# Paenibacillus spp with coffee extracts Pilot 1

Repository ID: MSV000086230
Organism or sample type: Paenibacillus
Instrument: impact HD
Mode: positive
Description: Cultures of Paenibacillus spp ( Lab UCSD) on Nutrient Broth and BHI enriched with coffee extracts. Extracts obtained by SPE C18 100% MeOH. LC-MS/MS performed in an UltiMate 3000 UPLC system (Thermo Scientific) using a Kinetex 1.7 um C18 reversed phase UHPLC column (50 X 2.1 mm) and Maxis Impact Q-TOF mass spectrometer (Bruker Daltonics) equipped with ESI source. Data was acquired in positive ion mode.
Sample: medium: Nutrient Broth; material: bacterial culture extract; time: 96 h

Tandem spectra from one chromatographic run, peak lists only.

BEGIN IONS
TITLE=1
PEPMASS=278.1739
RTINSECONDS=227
84.0409 6
91.0156 49
103.0177 6
105.0338 50
115.0200 15
117.0358 59
118.0389 7
129.0374 24
141.0393 10
153.0408 5
155.0568 36
178.0520 31
179.0593 37
180.0629 6
190.0529 7
191.0612 100
192.0667 27
193.0763 15
203.0629 38
204.0696 36
205.0782 54
206.0819 9
217.0795 15
218.0872 72
219.0908 12
233.1125 63
234.1158 11
278.1739 27
END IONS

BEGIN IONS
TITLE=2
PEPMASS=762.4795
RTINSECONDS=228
70.0217 34
72.0395 10
86.0570 30
120.0451 14
129.0682 18
143.0879 10
155.0529 20
159.0655 10
169.1057 20
170.0339 12
183.1241 65
184.1276 15
201.1006 10
211.1226 34
215.1181 12
217.1136 13
226.0999 17
229.1339 100
245.1018 11
263.1197 10
324.1743 14
324.2154 11
412.2736 13
421.2365 19
422.2385 13
439.2865 12
440.2904 11
504.2674 10
END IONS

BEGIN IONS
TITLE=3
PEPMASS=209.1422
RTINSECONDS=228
70.0219 12
83.0218 4
86.0212 5
86.0568 12
95.0494 4
98.0233 18
111.0234 4
114.0562 10
115.0199 4
122.0507 4
123.0219 84
124.0312 36
125.0372 17
125.0720 5
130.0323 6
134.0279 4
138.0968 31
151.0609 4
153.0741 8
154.0446 38
155.0443 5
155.1266 5
166.0859 12
167.0907 100
168.0972 7
183.1231 10
194.0949 4
209.1429 17
END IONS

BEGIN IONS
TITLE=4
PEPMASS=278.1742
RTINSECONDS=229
84.0406 5
91.0156 47
103.0176 7
105.0336 51
106.0375 5
115.0197 17
117.0357 60
118.0393 6
129.0376 21
141.0394 10
155.0568 37
178.0519 33
179.0593 37
180.0633 6
190.0533 8
191.0610 100
192.0667 26
193.0760 14
203.0627 35
204.0696 34
205.0781 53
206.0815 8
217.0791 14
218.0872 64
219.0911 12
233.1122 58
234.1154 9
278.1735 24
END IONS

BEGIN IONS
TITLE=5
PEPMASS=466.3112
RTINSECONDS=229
110.0355 12
130.0332 11
131.0544 11
133.0702 11
145.0709 15
157.0735 14
158.0533 34
159.0883 23
171.0906 13
185.1071 16
199.1247 28
209.1097 42
210.1131 14
211.1249 19
213.1415 35
225.1425 13
227.1220 44
227.1578 18
229.1371 15
237.1413 12
241.1756 13
295.2260 14
319.2283 64
320.2328 22
337.2406 94
338.2432 38
412.2764 100
413.2818 45
END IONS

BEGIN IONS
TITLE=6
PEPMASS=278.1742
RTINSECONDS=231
84.0411 6
91.0155 54
103.0178 7
105.0338 59
115.0200 17
117.0358 62
118.0390 6
129.0376 26
141.0397 10
155.0570 39
156.0606 5
178.0516 34
179.0596 38
190.0535 9
191.0611 100
192.0665 29
193.0761 16
203.0626 39
204.0699 34
205.0780 54
206.0819 9
217.0789 15
218.0875 73
219.0905 12
231.0967 6
233.1120 60
234.1161 10
278.1740 23
END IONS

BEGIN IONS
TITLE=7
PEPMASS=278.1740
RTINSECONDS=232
84.0410 7
91.0154 51
103.0181 5
105.0338 53
115.0195 18
117.0358 67
118.0391 7
129.0375 23
141.0387 9
153.0412 5
155.0568 39
178.0519 29
179.0590 39
180.0619 5
190.0527 7
191.0611 100
192.0667 29
193.0758 17
203.0626 35
204.0697 37
205.0778 54
206.0815 7
217.0791 15
218.0876 71
219.0914 12
233.1123 59
234.1156 9
278.1737 23
END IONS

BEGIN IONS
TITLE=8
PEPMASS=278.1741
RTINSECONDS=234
84.0406 9
91.0157 60
103.0187 6
105.0338 61
115.0194 16
117.0359 69
118.0397 8
128.0299 6
129.0378 28
141.0393 8
155.0566 42
178.0518 36
179.0592 39
180.0626 6
190.0522 9
191.0611 100
192.0670 28
193.0764 15
203.0622 38
204.0695 36
205.0778 51
206.0811 11
217.0800 13
218.0873 74
219.0910 13
233.1120 55
234.1161 9
278.1738 24
END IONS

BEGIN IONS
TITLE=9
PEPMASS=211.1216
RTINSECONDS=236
82.0121 14
125.0744 100
126.0769 7
154.0450 4
167.0907 14
209.1424 12
211.1208 3
END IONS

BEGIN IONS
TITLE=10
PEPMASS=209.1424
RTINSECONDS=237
82.0122 14
125.0744 100
126.0781 7
167.0909 14
209.1422 18
END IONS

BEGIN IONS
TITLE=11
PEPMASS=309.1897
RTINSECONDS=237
70.0222 9
83.0194 4
84.0410 15
91.0153 6
98.9380 7
110.0361 17
120.0472 12
121.0271 4
121.0498 7
121.0682 4
127.0519 4
129.0688 4
130.0302 5
134.9655 4
156.0493 6
175.0664 4
175.0920 4
176.0915 4
185.0447 4
185.0805 4
197.0360 4
207.1628 6
209.0710 5
209.1447 6
231.1038 7
231.1291 4
307.1405 5
309.1893 100
END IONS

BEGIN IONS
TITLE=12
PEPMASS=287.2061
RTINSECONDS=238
79.0126 22
81.0294 54
83.0457 24
84.0409 15
91.0159 28
93.0318 64
95.0482 100
97.0270 21
105.0338 20
107.0499 46
109.0659 79
110.0357 15
119.0520 23
121.0670 88
122.0703 18
123.0838 32
131.0533 21
133.0704 36
135.0852 72
145.0710 21
147.0874 23
149.1041 45
159.0890 25
161.1044 36
163.1189 13
205.1725 29
215.1567 30
251.1828 14
END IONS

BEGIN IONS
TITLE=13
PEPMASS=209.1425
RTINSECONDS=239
82.0122 15
125.0744 100
126.0774 5
149.0785 4
167.0908 17
209.1421 17
END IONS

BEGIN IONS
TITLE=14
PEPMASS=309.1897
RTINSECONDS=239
70.0225 4
84.0404 9
86.0579 3
93.0326 4
98.9384 13
110.0366 14
116.9527 4
120.0442 8
120.9979 6
122.0415 4
129.0693 5
130.0341 4
131.0536 3
136.0440 7
139.0535 3
155.0520 4
159.0630 4
164.0531 6
169.0791 4
175.0920 4
207.1637 6
213.0328 7
260.1060 4
271.1052 3
291.1669 5
303.1083 4
307.1746 38
309.1894 100
END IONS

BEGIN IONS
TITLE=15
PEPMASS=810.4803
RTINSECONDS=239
70.0222 12
86.0566 5
183.1238 46
211.1220 10
229.1345 100
230.1369 13
372.1819 15
439.2852 15
441.2415 7
469.2397 30
470.2410 10
554.3305 5
582.3271 5
583.3266 3
END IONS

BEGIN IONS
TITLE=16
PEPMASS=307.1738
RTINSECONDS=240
70.0225 2
84.0025 1
84.0404 4
95.0483 2
97.0269 1
98.9374 3
110.0351 9
111.0390 2
112.0509 2
115.0181 1
120.0478 1
120.9935 3
121.0693 1
129.0708 5
130.0334 2
137.0374 1
138.0313 2
147.0898 2
152.0507 2
155.0590 3
159.0646 1
171.0121 1
200.0810 2
231.1034 3
237.1171 2
285.0978 1
289.1555 1
307.1728 100
END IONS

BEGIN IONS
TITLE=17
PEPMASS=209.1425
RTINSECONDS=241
70.0227 6
82.0119 12
98.0228 7
114.0575 3
124.0292 3
125.0742 100
126.0782 6
138.0968 6
149.0774 3
154.0452 7
167.0906 15
169.0490 4
193.0524 4
209.1421 17
END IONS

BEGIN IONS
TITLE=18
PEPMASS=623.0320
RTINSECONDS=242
125.9587 4
269.9194 4
287.9327 4
289.9275 7
290.9127 4
291.9231 4
309.9394 4
329.9454 5
331.9417 12
333.9370 4
341.1516 7
351.9487 8
353.9450 4
373.9544 4
393.9615 24
395.9587 4
413.9695 13
415.9649 15
455.9816 21
457.9775 6
475.9882 23
477.9843 37
478.9835 4
540.0032 100
541.0043 9
558.0148 32
623.0319 84
END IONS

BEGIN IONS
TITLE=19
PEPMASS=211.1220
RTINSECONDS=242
70.0223 45
72.0024 13
82.0115 23
86.0570 11
98.0227 39
110.0331 16
114.0566 15
115.0200 12
124.0308 9
125.0742 99
126.0759 10
137.0404 11
138.0967 50
153.0370 13
154.0448 45
155.1250 14
166.0386 11
167.0334 13
167.0918 14
168.0405 10
169.0495 100
183.1231 18
185.0465 16
192.0438 25
193.0517 91
194.0561 10
209.1409 30
211.1227 57
END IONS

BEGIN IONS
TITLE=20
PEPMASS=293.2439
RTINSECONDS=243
84.0415 3
98.9390 4
105.0342 3
110.0353 4
120.0483 4
136.0682 12
137.0744 6
150.0867 8
151.0940 48
152.0983 4
178.1210 6
193.1457 100
194.1489 12
293.2440 10
END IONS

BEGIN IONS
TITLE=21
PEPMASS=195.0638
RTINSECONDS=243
83.0202 7
109.0040 7
110.0359 28
123.0099 15
138.0354 100
139.0388 4
195.0632 25
END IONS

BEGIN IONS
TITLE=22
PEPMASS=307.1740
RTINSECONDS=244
70.0212 14
84.0056 8
84.0409 34
96.0435 5
98.9386 14
102.0552 4
110.0360 28
116.9505 5
120.0498 4
129.0672 7
130.0320 5
137.0346 5
155.0542 8
158.0651 5
165.1121 4
226.1278 6
261.0542 7
305.2407 5
307.1743 100
END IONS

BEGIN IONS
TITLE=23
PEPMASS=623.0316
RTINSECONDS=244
269.9201 4
287.9323 5
289.9280 7
290.9126 4
291.9232 4
309.9396 4
311.9354 4
329.9450 4
331.9423 15
333.9373 5
349.9540 4
351.9489 8
353.9450 6
373.9556 5
393.9620 24
395.9574 5
413.9705 15
415.9649 14
455.9814 22
457.9779 6
475.9882 24
477.9841 41
478.9817 4
540.0034 100
541.0065 9
558.0142 32
559.0163 4
623.0315 78
END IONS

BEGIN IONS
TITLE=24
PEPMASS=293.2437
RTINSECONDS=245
84.0410 3
98.9388 4
105.0343 4
110.0357 6
120.0443 4
130.0321 4
134.0645 3
136.0678 16
137.0769 4
150.0865 4
151.0935 57
152.0974 7
178.1209 6
193.1459 100
194.1484 14
293.2432 18
END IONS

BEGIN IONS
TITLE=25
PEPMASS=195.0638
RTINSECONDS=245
83.0206 8
109.0036 4
110.0361 28
123.0096 17
138.0353 100
139.0381 4
195.0639 24
END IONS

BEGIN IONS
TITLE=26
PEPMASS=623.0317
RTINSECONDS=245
125.9589 4
287.9315 4
289.9287 6
290.9117 4
291.9242 5
311.9343 4
323.2064 26
324.2101 5
329.9458 4
331.9419 12
351.9492 8
353.9460 4
373.9550 4
393.9620 24
395.9573 4
413.9684 14
415.9645 13
455.9819 19
457.9796 6
475.9893 24
477.9849 36
478.9802 3
540.0029 100
541.0037 9
558.0143 32
623.0320 78
END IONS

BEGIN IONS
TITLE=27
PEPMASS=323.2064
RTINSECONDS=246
70.0219 7
84.0407 12
86.0555 3
98.9378 5
103.0188 5
110.0360 35
112.0513 5
120.0453 8
129.0692 14
130.0348 3
130.9674 3
138.0345 5
143.0876 3
167.0331 5
167.0656 5
169.0700 3
175.0886 4
185.0459 15
194.0578 5
213.0472 3
245.1035 4
306.2042 3
321.1577 4
323.2060 100
END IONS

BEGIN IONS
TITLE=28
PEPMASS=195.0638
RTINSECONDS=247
83.0203 7
109.0047 5
110.0363 24
123.0095 17
138.0353 100
139.0385 3
195.0639 26
END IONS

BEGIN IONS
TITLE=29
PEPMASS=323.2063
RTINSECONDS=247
70.0226 5
84.0408 13
98.9388 4
104.9605 3
110.0366 24
111.0454 3
112.0540 3
116.9503 5
120.0476 6
121.0479 4
130.0326 7
131.0446 3
155.0514 4
159.0596 5
161.0214 3
167.0319 3
171.0535 3
192.0547 3
193.0686 3
194.0559 7
219.0721 3
231.1034 7
237.0856 6
253.1549 3
278.1711 4
305.1904 3
321.1605 4
323.2052 100
END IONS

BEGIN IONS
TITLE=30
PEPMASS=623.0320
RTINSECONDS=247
125.9592 4
269.9199 5
287.9326 5
289.9284 7
290.9128 5
291.9237 4
323.2063 16
324.2095 4
331.9415 12
333.9377 4
351.9489 7
353.9436 5
373.9534 4
393.9622 23
395.9592 4
413.9688 17
415.9645 15
455.9816 22
457.9777 7
475.9883 23
477.9846 40
478.9812 3
540.0032 100
541.0059 10
558.0145 33
623.0312 80
END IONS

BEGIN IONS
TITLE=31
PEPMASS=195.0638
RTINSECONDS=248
83.0205 8
109.0044 3
110.0363 26
123.0095 15
138.0353 100
139.0392 4
195.0634 24
END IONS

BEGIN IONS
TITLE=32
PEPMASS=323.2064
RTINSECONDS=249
70.0235 12
84.0027 5
84.0396 10
86.0560 7
110.0370 58
116.9504 7
120.0475 8
121.0319 5
123.0568 5
129.0704 11
130.0343 8
136.0440 7
138.0331 6
155.0550 8
162.0392 6
165.0720 7
166.0334 6
169.0727 9
171.0089 5
176.0902 6
194.0543 6
205.0717 5
231.1057 6
321.1523 7
323.2052 100
END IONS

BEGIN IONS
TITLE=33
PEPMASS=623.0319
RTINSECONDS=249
125.9591 4
269.9200 5
287.9315 4
289.9277 7
290.9123 4
291.9244 4
311.9346 4
323.2059 5
329.9464 4
331.9415 14
333.9369 4
351.9480 8
353.9451 4
373.9556 4
393.9611 24
395.9581 4
413.9688 13
415.9660 14
455.9816 21
457.9783 6
475.9890 22
477.9841 39
540.0040 100
541.0057 9
558.0148 32
559.0165 3
623.0312 78
END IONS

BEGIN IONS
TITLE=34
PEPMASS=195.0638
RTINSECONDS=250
83.0204 8
109.0037 6
110.0361 26
123.0099 19
138.0351 100
139.0375 3
195.0632 23
END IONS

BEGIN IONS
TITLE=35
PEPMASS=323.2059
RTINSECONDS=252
70.0234 6
84.0039 5
84.0413 14
98.9399 9
104.9555 9
110.0364 33
112.0530 6
120.0483 5
124.0541 6
129.0698 5
130.9704 5
136.0432 6
155.0521 9
156.0489 5
159.0495 6
167.0540 5
195.0616 5
231.1067 7
268.1612 5
285.0945 5
285.1188 6
303.1323 9
321.1895 100
323.2042 47
END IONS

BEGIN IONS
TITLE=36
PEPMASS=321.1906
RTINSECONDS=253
70.0224 4
72.0381 2
84.0051 3
84.0413 3
104.9567 3
110.0351 4
116.9499 2
120.0497 4
130.0341 3
134.9662 2
231.1026 4
241.1096 3
249.0634 3
251.1319 3
253.1525 5
261.0934 3
321.1901 100
END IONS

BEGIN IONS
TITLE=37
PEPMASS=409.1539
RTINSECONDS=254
70.0224 9
84.0411 7
86.0224 8
86.0576 8
98.9400 6
104.9545 6
110.0364 19
116.9517 6
119.0401 5
120.0459 13
123.0088 5
124.0547 7
129.0698 18
136.0568 6
148.0579 6
155.0537 8
159.0635 7
171.0830 6
193.0574 5
197.1047 6
202.1001 5
218.1343 22
233.1047 5
249.0776 6
327.1055 5
345.1188 12
355.1684 5
409.1527 100
END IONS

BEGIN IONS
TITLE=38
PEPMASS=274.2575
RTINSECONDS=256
70.0228 7
84.0402 8
88.0352 10
98.9381 7
105.0334 6
106.0506 9
115.0205 4
116.9510 7
120.0452 5
155.0569 6
178.0514 4
191.0609 11
192.0674 8
195.0625 4
203.0611 4
204.0726 8
205.0807 4
218.0865 8
230.2306 5
233.1140 4
256.2450 15
274.2580 100
END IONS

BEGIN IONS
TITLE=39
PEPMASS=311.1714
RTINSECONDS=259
98.9380 9
108.9937 4
110.0359 9
111.0110 5
120.0470 6
130.0337 4
135.0109 4
140.0191 7
153.0266 11
155.0518 4
163.0873 4
167.0335 68
168.0346 4
181.0528 5
181.0980 8
185.0459 100
186.0488 6
191.0816 12
194.0479 5
195.0299 8
209.0950 73
210.0991 6
213.0441 14
237.0923 8
248.1004 19
249.1092 6
266.1118 35
267.1140 11
END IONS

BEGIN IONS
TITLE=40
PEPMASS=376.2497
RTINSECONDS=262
125.0389 4
126.0231 3
191.0939 2
208.1221 7
209.1061 26
210.1067 3
218.1076 11
219.0923 3
274.1753 1
275.1593 15
276.1648 3
292.1866 35
293.1725 21
294.1757 4
302.1718 40
303.1754 9
358.2371 4
376.2497 100
END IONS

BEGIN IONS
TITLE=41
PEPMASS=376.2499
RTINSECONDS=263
125.0383 5
126.0225 4
191.0937 2
208.1223 8
209.1063 28
210.1077 4
218.1074 13
219.0929 4
274.1757 2
275.1592 17
276.1624 3
292.1870 40
293.1729 20
294.1752 4
302.1723 44
303.1756 9
343.2143 2
358.2377 4
376.2498 100
END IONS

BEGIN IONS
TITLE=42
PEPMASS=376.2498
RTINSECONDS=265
125.0385 5
126.0224 4
191.0939 3
208.1220 8
209.1062 31
210.1078 4
218.1074 14
219.0923 5
274.1740 2
275.1590 18
276.1617 4
292.1868 39
293.1728 20
294.1740 4
302.1720 45
303.1738 10
343.2140 2
358.2379 4
376.2495 100
END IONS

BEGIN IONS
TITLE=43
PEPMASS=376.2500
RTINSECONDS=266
84.0418 2
98.9383 4
110.0353 4
125.0377 7
126.0222 6
129.0694 2
191.0922 3
208.1240 11
209.1062 40
210.1102 4
211.0957 2
216.9274 3
218.1073 19
219.0942 4
251.0652 2
274.1753 3
274.9593 2
275.1589 19
276.1637 5
292.1874 47
292.9700 3
293.1720 24
294.1764 5
302.1721 45
303.1734 11
358.2393 4
359.2387 2
376.2496 100
END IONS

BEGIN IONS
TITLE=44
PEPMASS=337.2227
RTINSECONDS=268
67.0102 6
84.0032 5
84.0401 9
86.0588 5
98.9392 16
104.9580 6
110.0363 15
116.9532 22
120.0494 11
125.0346 7
129.0723 7
176.1161 15
194.9214 6
216.9304 5
251.0980 11
256.9491 5
274.9578 14
292.9693 11
315.1287 5
317.1489 6
335.1737 6
335.2067 100
337.2221 31
END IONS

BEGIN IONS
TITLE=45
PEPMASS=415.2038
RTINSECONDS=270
91.0164 5
107.0494 9
119.0516 100
120.0546 13
133.0331 3
135.0484 13
END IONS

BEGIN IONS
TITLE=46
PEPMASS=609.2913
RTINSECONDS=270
107.0500 5
119.0517 52
120.0543 6
135.0490 23
138.0358 7
195.0639 100
196.0667 12
437.1861 4
END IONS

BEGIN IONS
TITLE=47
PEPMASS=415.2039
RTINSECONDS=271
91.0154 6
107.0497 8
119.0517 100
120.0549 17
135.0491 11
155.0524 6
315.1729 9
END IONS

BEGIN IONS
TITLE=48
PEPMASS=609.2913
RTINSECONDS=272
107.0500 6
119.0520 60
120.0547 8
129.0238 3
135.0492 28
138.0351 6
195.0636 100
196.0658 12
351.1730 7
369.1825 9
437.1868 8
END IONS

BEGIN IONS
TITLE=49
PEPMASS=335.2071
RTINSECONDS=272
98.9368 19
110.0362 20
120.0482 12
130.0332 6
134.9637 7
145.0199 5
252.9458 5
256.9499 7
279.1458 15
292.9709 10
297.1603 21
315.1735 29
316.1747 5
333.1880 5
335.2069 100
END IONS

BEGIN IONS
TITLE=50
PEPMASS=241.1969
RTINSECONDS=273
67.0108 3
69.0278 10
70.0229 6
79.0124 11
81.0291 8
83.0454 9
91.0152 4
93.0313 12
94.0373 3
95.0466 10
97.0277 9
97.0632 7
98.9381 100
99.9396 4
107.0490 13
109.0660 5
110.0353 5
111.0454 10
116.9519 38
120.0466 6
125.0620 5
134.9643 11
135.0851 11
149.1031 9
152.9766 10
154.0421 7
163.1194 3
205.1725 4
END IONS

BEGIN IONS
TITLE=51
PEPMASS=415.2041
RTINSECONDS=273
84.0400 4
86.0554 6
91.0154 5
104.0271 4
107.0479 5
110.0367 4
119.0521 100
120.0541 17
129.0229 5
129.0697 5
135.0487 16
136.0466 5
155.0525 52
156.0557 5
169.0757 4
195.0630 7
252.9481 4
279.1482 11
297.1571 22
298.1624 4
315.1711 44
316.1750 5
317.1677 4
331.1620 4
333.1865 7
409.1560 5
412.2524 4
413.2495 6
END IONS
